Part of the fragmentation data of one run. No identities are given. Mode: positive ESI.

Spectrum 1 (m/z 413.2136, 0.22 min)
112.896	77
174.897	109
180.905	361
196.878	999
198.876	91
202.886	72
212.852	403
214.850	156
216.124	91
218.859	90
234.835	57
298.828	43
320.808	234
338.815	83
378.176	48

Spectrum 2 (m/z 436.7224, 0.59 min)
70.065	73
127.087	152
129.102	90
147.077	105
157.098	174
169.098	448
201.071	287
240.172	75
244.130	289
257.198	85
272.143	113
306.132	89
323.158	183
374.170	74
392.180	152
416.180	115
434.190	999
435.192	221

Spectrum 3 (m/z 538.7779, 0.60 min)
70.065	151
126.056	63
127.087	908
128.090	66
129.102	179
147.077	87
155.082	999
156.085	84
198.124	62
226.119	307
244.130	406
252.135	117
283.141	137
340.163	144
413.215	79
454.205	74
461.741	257
462.242	117

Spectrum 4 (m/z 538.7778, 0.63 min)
70.065	167
127.087	999
128.090	89
129.103	181
147.077	111
155.082	997
156.085	83
195.113	68
198.125	75
226.119	336
244.130	419
252.135	130
283.141	140
340.162	166
413.215	80
454.206	65
461.741	256
462.241	115

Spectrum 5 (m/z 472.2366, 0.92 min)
70.065	282
110.072	358
127.087	342
129.101	102
155.082	264
167.092	108
169.134	152
226.119	206
237.136	98
254.161	192
272.163	133
335.149	129
380.171	93
382.222	143
411.247	507
412.249	100
439.242	999
440.246	217

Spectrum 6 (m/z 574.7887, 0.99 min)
70.065	150
127.087	844
128.090	75
129.102	165
147.077	96
155.082	999
156.085	82
198.126	77
226.120	294
244.130	478
245.133	75
252.134	163
323.174	81
355.162	80
449.226	72
497.751	218
498.250	160
574.788	70

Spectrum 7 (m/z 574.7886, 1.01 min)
70.066	236
127.087	885
129.101	149
147.075	92
155.082	999
156.085	86
226.119	371
244.130	564
252.136	128
355.164	86
412.181	91
452.220	79
497.754	207
498.254	131
526.227	112
528.733	79
543.290	91
574.791	85

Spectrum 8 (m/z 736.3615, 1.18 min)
110.071	257
197.104	146
214.130	144
257.126	95
258.109	109
412.193	55
496.260	79
585.298	101
585.803	88
599.299	137
599.794	56
607.809	87
644.010	61
663.325	123
663.824	58
727.847	128
728.347	159
736.358	999

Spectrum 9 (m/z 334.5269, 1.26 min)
70.065	522
112.087	395
124.088	111
147.078	131
149.061	128
151.123	230
157.109	124
167.118	130
193.145	120
194.130	197
195.114	999
196.117	139
202.070	105
237.136	190
244.129	283
254.162	814
255.166	181
294.157	100

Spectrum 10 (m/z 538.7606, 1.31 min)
70.065	159
127.087	413
130.050	123
147.077	386
155.082	584
156.085	67
209.093	56
226.119	146
227.103	132
244.130	999
245.132	171
252.134	110
283.142	57
323.173	104
340.160	51
437.187	52
437.211	61
477.243	99

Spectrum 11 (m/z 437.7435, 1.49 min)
70.065	329
98.060	147
126.055	195
127.087	999
128.090	81
129.103	437
147.077	194
155.082	774
156.085	83
167.118	94
186.124	376
195.113	111
244.130	691
245.133	97
252.136	117
283.177	541
380.230	512
381.231	122

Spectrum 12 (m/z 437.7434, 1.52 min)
70.065	312
98.060	134
126.055	210
127.087	999
128.090	90
129.103	464
147.077	191
155.082	819
167.118	91
186.124	369
195.114	133
244.130	695
245.133	94
252.135	119
283.177	544
284.180	99
380.230	519
381.233	144

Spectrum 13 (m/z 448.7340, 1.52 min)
70.065	275
127.087	999
128.089	92
129.099	51
147.075	93
155.083	710
227.104	47
244.127	152
252.136	64
291.147	96
323.173	52
343.174	47
372.205	40
388.197	199
389.183	113
402.213	96
420.222	146

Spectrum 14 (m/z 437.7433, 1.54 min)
70.065	355
98.060	134
126.055	233
127.087	999
128.090	77
129.103	486
147.077	192
155.082	840
167.119	93
186.124	361
195.113	131
244.130	714
245.133	98
252.135	119
283.177	570
284.180	90
380.230	486
381.233	125

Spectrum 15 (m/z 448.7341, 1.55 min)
70.065	280
126.055	70
127.087	999
128.090	90
136.063	135
155.082	985
156.084	87
226.119	70
244.131	140
291.140	72
292.131	85
323.171	144
343.177	67
371.695	93
388.197	292
389.183	148
402.215	71
420.222	174

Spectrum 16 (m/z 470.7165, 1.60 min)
70.066	98
127.087	190
129.102	126
147.075	84
155.081	75
213.129	55
244.130	66
274.159	83
288.099	66
335.154	84
343.175	74
413.193	76
416.191	146
448.188	62
448.716	62
467.706	81
468.207	146
470.716	999

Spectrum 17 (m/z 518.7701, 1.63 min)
70.065	188
126.055	207
127.087	999
138.055	165
147.079	175
155.082	852
195.114	160
205.098	257
233.094	206
235.108	155
244.130	707
252.134	195
253.116	376
283.177	266
380.229	290
391.198	126
467.713	140
477.286	166

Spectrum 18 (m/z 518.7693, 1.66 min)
70.065	244
98.061	149
126.056	256
127.087	964
129.102	213
147.079	152
155.082	999
195.114	163
205.097	404
233.092	146
235.109	197
244.129	664
252.137	202
253.118	420
263.104	127
283.179	275
380.230	246
477.280	139

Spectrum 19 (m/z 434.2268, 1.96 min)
70.065	329
98.060	170
126.055	238
127.087	999
129.103	359
147.077	169
155.083	953
167.118	95
186.124	327
195.113	154
244.131	848
252.136	128
283.178	610
284.182	130
312.176	88
380.230	464
381.233	115
434.225	108

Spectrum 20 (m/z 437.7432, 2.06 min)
70.065	391
98.060	139
126.055	206
127.087	999
129.102	564
147.077	157
155.082	666
156.084	88
167.118	98
186.125	229
195.113	124
213.124	95
244.130	693
245.134	105
252.134	89
283.178	474
380.231	444
381.233	87

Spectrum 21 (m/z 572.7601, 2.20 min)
70.065	261
110.072	354
183.078	274
212.140	186
226.121	201
252.111	298
257.126	239
258.108	156
266.115	999
323.171	271
335.169	178
380.187	376
463.205	157
488.733	259
489.234	152
491.208	221
526.237	394
527.235	172

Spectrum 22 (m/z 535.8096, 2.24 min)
70.066	147
126.056	87
127.087	147
130.050	92
147.077	358
155.081	157
162.114	134
176.111	103
195.114	115
227.103	111
244.130	999
245.133	112
254.162	168
269.164	84
380.230	113
463.272	102
477.281	81
535.809	316

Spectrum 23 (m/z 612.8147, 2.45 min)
70.065	133
127.087	999
155.082	762
156.084	73
213.124	395
226.119	108
252.133	107
254.162	155
269.162	110
380.192	85
466.277	421
467.280	121
535.777	128
536.279	80
584.303	168
584.806	104
605.282	87
612.814	766

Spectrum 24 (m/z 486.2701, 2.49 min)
70.065	287
98.060	178
126.056	299
127.087	999
129.103	313
147.077	119
155.082	980
156.085	94
167.119	127
186.125	243
195.114	213
244.130	535
252.136	176
283.178	501
312.180	89
380.230	587
381.234	136
477.282	147

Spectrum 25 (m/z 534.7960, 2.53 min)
70.065	147
126.056	258
127.087	679
129.103	137
155.082	999
167.119	119
195.114	240
244.130	339
252.136	242
283.178	288
349.189	115
360.707	119
380.231	453
381.234	112
409.233	121
457.759	134
477.283	184
526.299	151

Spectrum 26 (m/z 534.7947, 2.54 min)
70.065	190
98.060	133
126.055	292
127.087	759
129.102	157
155.082	999
167.118	124
186.124	124
195.113	261
244.130	396
252.135	239
283.177	334
349.188	112
380.230	502
381.233	118
457.758	110
477.282	179
526.298	149

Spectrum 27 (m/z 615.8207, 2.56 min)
70.065	175
126.054	297
127.087	618
129.103	198
147.077	141
155.082	999
167.118	179
195.113	330
205.098	324
233.093	174
235.108	266
244.129	644
252.135	358
253.119	313
263.102	218
283.177	225
349.187	170
380.229	299

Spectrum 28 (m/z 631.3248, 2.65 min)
70.065	404
110.071	332
126.055	234
129.103	414
155.082	238
186.124	257
197.104	216
214.130	202
244.129	816
283.177	612
297.161	206
380.229	764
496.262	677
504.245	263
504.580	247
526.297	367
623.350	999
624.352	379

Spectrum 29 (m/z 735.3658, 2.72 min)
70.064	386
98.059	160
110.070	165
126.054	394
127.086	982
129.101	224
155.080	999
195.111	259
198.123	151
226.117	396
244.128	297
252.133	261
266.114	144
283.138	212
283.176	238
380.223	273
466.274	171
735.367	198

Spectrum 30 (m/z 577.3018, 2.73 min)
70.064	197
126.054	185
127.085	751
155.080	999
156.083	84
167.116	80
195.111	144
213.122	141
226.117	100
252.133	215
349.184	120
354.689	119
403.215	205
403.715	93
451.742	132
452.242	85
500.266	259
500.767	156

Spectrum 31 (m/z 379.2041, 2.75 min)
70.065	111
110.070	238
112.086	146
115.085	174
116.069	118
120.079	285
129.102	115
140.081	252
158.091	110
166.084	123
175.119	129
197.101	327
215.111	98
232.138	999
233.141	104
266.072	127
305.159	159
379.200	280

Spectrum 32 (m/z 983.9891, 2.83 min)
70.065	161
127.087	417
147.077	122
155.082	563
157.097	121
195.112	140
226.118	268
244.129	999
252.133	214
283.139	257
283.176	150
380.191	133
380.229	310
477.249	156
477.277	175
558.262	128
833.388	136
983.990	231

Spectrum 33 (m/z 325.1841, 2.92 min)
70.064	534
84.079	226
86.094	310
110.068	378
113.068	424
115.084	247
120.077	464
129.098	232
140.079	304
141.062	190
166.081	204
173.087	206
175.114	346
197.099	514
215.107	237
226.148	278
232.135	999
305.154	430

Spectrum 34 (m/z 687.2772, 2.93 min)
70.063	102
127.083	90
133.057	194
136.072	999
137.075	119
155.078	145
226.113	195
231.055	92
248.082	317
249.153	919
250.157	142
251.096	174
277.147	569
278.151	111
279.090	248
283.133	107
411.139	338
687.278	107

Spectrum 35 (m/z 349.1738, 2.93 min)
70.064	53
72.078	52
84.078	95
86.095	151
110.069	313
115.081	44
120.078	519
121.081	44
129.098	301
136.071	79
152.141	43
175.115	76
177.098	40
251.141	48
308.164	46
321.178	41
322.177	43
349.175	999

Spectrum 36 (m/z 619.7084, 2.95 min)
70.063	645
84.041	245
101.067	193
115.082	346
141.097	368
155.076	236
157.091	315
169.091	361
195.107	249
198.117	253
226.111	999
243.137	222
283.130	327
323.159	185
341.171	202
354.164	262
380.182	188
539.985	276

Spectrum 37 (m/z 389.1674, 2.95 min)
70.062	284
86.093	290
110.067	217
116.067	999
120.076	996
129.097	292
130.060	631
132.077	198
136.071	245
156.076	356
159.086	690
183.085	202
186.084	300
203.097	252
204.095	305
231.104	323
249.113	411
257.082	182

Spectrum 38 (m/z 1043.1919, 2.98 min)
70.064	118
127.085	325
155.080	469
226.116	328
244.126	87
252.132	141
283.137	83
297.152	121
323.169	86
354.172	186
451.260	204
689.853	80
914.976	133
915.484	131
915.986	97
991.503	120
1007.163	91
1043.192	999

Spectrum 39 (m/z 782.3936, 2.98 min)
70.064	303
115.085	186
127.085	235
141.100	177
155.080	313
157.095	145
169.096	177
198.122	225
213.121	146
226.116	999
244.127	219
283.137	182
297.152	291
337.146	158
354.174	291
451.261	203
610.657	137
743.385	157

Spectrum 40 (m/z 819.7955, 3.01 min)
70.064	73
155.079	61
157.095	43
185.090	81
203.099	999
204.102	101
226.079	46
226.114	107
244.089	69
290.129	209
297.151	44
311.166	65
339.161	68
408.180	46
453.201	73
582.238	111
697.261	84
796.331	46

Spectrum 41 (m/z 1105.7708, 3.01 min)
127.084	306
155.079	440
213.121	291
226.115	724
354.170	611
380.186	260
843.084	408
843.418	458
922.386	360
939.471	599
939.973	572
940.478	285
1072.526	352
1072.861	266
1087.541	999
1088.043	994
1088.547	672
1089.043	301

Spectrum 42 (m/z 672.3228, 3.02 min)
70.064	458
126.052	300
155.079	624
195.111	284
213.121	342
226.114	783
244.126	299
252.130	283
266.110	999
310.171	358
335.165	389
347.691	265
349.181	222
354.205	287
363.161	502
396.218	318
407.220	319
451.257	285

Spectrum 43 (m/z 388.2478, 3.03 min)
89.058	898
133.084	999
134.087	58
177.110	323
371.222	119

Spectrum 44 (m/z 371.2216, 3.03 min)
87.043	58
89.059	999
90.062	59
120.080	84
129.101	63
133.084	779
134.088	41
177.111	171

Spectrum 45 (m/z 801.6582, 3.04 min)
70.064	522
126.053	486
127.085	676
155.079	970
183.147	488
195.110	457
226.115	999
250.115	415
252.131	490
278.109	673
354.172	484
391.191	787
451.259	631
514.243	515
656.007	755
656.339	787
656.673	496
674.311	401

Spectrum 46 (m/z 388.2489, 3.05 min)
86.095	42
89.059	999
90.062	45
116.068	51
120.079	165
129.100	114
133.084	790
134.088	45
177.110	238
371.222	63

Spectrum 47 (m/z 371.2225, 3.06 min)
84.079	167
86.095	190
89.058	999
110.068	256
120.081	271
129.065	317
129.100	284
133.084	535
136.073	249
137.075	91
159.088	237
177.106	110
183.108	98
188.066	141
195.110	103
196.141	359
197.127	279
214.150	108

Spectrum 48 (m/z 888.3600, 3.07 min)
136.074	148
202.080	450
213.120	92
226.116	203
244.126	204
248.085	119
277.150	99
279.094	106
283.135	96
365.142	739
366.142	150
411.144	187
438.233	100
478.223	348
479.224	106
524.224	95
641.284	110
886.388	999

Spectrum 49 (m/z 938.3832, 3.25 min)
86.097	198
175.120	173
185.165	999
213.160	490
226.120	139
304.162	247
433.204	314
548.231	715
549.234	199
661.314	317
783.319	166
808.383	312
832.307	228
832.808	151
889.394	210
889.898	211
890.396	138
938.382	895

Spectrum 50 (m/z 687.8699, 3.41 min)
70.065	32
229.157	110
252.137	33
268.142	52
286.178	24
309.663	23
358.190	24
383.231	54
434.235	37
480.284	153
481.287	47
496.760	44
497.260	30
618.314	38
631.328	67
631.829	42
632.331	24
687.870	999

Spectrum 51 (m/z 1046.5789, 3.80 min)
341.188	48
415.239	56
438.240	205
512.294	98
535.294	480
536.296	138
609.347	106
610.347	43
614.336	41
632.347	369
633.350	134
729.400	999
730.403	395
731.406	87
876.471	129
877.471	68
931.511	64
1046.578	814

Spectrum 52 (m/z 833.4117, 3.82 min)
70.067	62
136.078	117
155.084	46
193.100	46
199.111	60
227.106	125
229.158	999
230.161	110
244.134	116
339.207	69
355.167	344
356.168	63
389.187	97
446.209	58
566.290	45
583.315	167
584.322	65
779.436	61

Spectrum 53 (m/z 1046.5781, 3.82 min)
226.122	72
341.186	72
415.239	64
438.241	204
512.294	114
535.294	485
536.296	139
609.350	82
614.334	55
632.347	449
633.354	154
729.400	999
730.405	414
731.412	101
876.471	145
877.475	85
931.506	69
1046.576	770

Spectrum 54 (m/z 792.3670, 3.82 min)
229.158	999
230.162	144
244.097	52
340.155	45
359.124	63
409.178	44
454.200	86
455.194	45
460.174	56
559.241	69
583.243	109
681.245	47
698.270	132
699.271	57
789.454	153
790.454	62

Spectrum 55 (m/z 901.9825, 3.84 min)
86.097	130
155.084	118
173.095	477
185.093	114
217.137	197
230.117	378
245.132	142
302.154	246
323.174	292
339.171	135
429.276	261
474.242	999
475.244	221
582.258	202
697.285	174
796.405	337
797.402	167
901.983	356

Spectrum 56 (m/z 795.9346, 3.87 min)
70.066	52
86.097	44
216.101	57
229.158	999
230.161	142
245.081	116
263.143	216
323.176	64
340.155	68
360.109	101
409.177	47
455.184	159
460.174	79
559.242	88
584.228	67
585.309	117
699.255	164
700.256	50

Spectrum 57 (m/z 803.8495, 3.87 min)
229.159	999
230.162	138
245.081	63
279.138	127
360.109	53
455.184	95
559.242	57
584.227	46
699.256	89
798.323	46

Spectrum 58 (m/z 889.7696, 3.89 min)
101.072	64
136.078	135
147.079	181
183.153	69
226.123	163
227.107	120
233.132	115
244.133	999
245.136	137
261.127	90
278.156	68
355.167	237
389.189	301
390.190	71
486.242	67
614.300	122
632.313	72
857.428	106

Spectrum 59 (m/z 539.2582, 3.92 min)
70.066	148
120.083	174
186.094	58
204.106	53
231.117	109
249.128	229
250.132	51
263.143	999
264.147	180

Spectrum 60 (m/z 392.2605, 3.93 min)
86.097	147
110.073	74
120.083	999
121.085	97
123.083	49
130.068	42
233.168	303

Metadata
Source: Homo sapiens
MS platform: maXis
Extract: methanol
Method: Vials
Material: saliva
Time: time point 1
Treatment: before tooth brushing
Study: SEED - Saliva Metabolomics
Keywords: SEED, Saliva
